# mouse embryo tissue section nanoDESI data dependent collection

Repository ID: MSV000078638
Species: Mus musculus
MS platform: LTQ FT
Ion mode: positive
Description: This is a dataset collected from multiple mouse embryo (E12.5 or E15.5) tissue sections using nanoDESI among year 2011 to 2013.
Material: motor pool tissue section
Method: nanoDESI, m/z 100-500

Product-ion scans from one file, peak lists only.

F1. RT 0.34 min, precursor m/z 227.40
picco 127.146 int. 63
picco 139.082 int. 100
picco 141.176 int. 13
picco 143.180 int. 26
picco 155.052 int. 35
picco 210.225 int. 2

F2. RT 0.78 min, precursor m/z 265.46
picco 104.139 int. 2
picco 137.171 int. 66
picco 177.227 int. 11
picco 191.098 int. 100

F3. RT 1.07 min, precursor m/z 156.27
picco 97.032 int. 10
picco 112.087 int. 100
picco 130.051 int. 6

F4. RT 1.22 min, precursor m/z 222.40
picco 104.028 int. 12
picco 134.159 int. 2
picco 148.182 int. 4
picco 151.151 int. 5
picco 153.122 int. 100
picco 162.992 int. 6
picco 205.127 int. 19

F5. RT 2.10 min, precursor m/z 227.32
picco 84.028 int. 17
picco 127.056 int. 65
picco 139.072 int. 100
picco 141.085 int. 14
picco 143.122 int. 30
picco 155.105 int. 31
picco 156.174 int. 2
picco 209.223 int. 3
picco 210.234 int. 3

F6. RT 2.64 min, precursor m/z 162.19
picco 60.076 int. 100
picco 61.077 int. 4
picco 84.990 int. 3
picco 101.055 int. 3
picco 102.079 int. 30
picco 102.994 int. 79

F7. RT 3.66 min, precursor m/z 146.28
picco 58.091 int. 3
picco 60.152 int. 86
picco 72.158 int. 43
picco 75.137 int. 17
picco 87.131 int. 58
picco 128.145 int. 39
picco 129.154 int. 100

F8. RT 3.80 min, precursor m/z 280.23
picco 104.058 int. 91
picco 129.085 int. 8
picco 153.986 int. 9
picco 162.085 int. 51
picco 166.964 int. 2
picco 191.192 int. 3
picco 205.153 int. 27
picco 220.973 int. 100
picco 261.071 int. 3
picco 262.009 int. 3

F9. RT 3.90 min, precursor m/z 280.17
picco 104.075 int. 84
picco 129.082 int. 8
picco 149.945 int. 3
picco 153.997 int. 17
picco 162.042 int. 69
picco 166.921 int. 9
picco 191.110 int. 4
picco 205.140 int. 30
picco 206.141 int. 3
picco 220.968 int. 100
picco 261.142 int. 3
picco 262.046 int. 6

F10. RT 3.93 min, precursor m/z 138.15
picco 69.024 int. 72
picco 70.091 int. 4
picco 79.043 int. 46
picco 81.032 int. 69
picco 92.946 int. 11
picco 94.017 int. 61
picco 94.988 int. 20
picco 109.136 int. 13
picco 120.072 int. 100
picco 122.100 int. 23

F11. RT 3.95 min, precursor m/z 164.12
picco 60.072 int. 96
picco 61.073 int. 82
picco 81.006 int. 3
picco 85.100 int. 3
picco 86.068 int. 3
picco 102.069 int. 15
picco 103.036 int. 100
picco 103.979 int. 91
picco 104.962 int. 13
picco 119.956 int. 72
picco 120.920 int. 32
picco 146.987 int. 3

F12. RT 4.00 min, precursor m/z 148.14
picco 60.051 int. 2
picco 129.054 int. 12
picco 130.031 int. 98
picco 130.931 int. 100
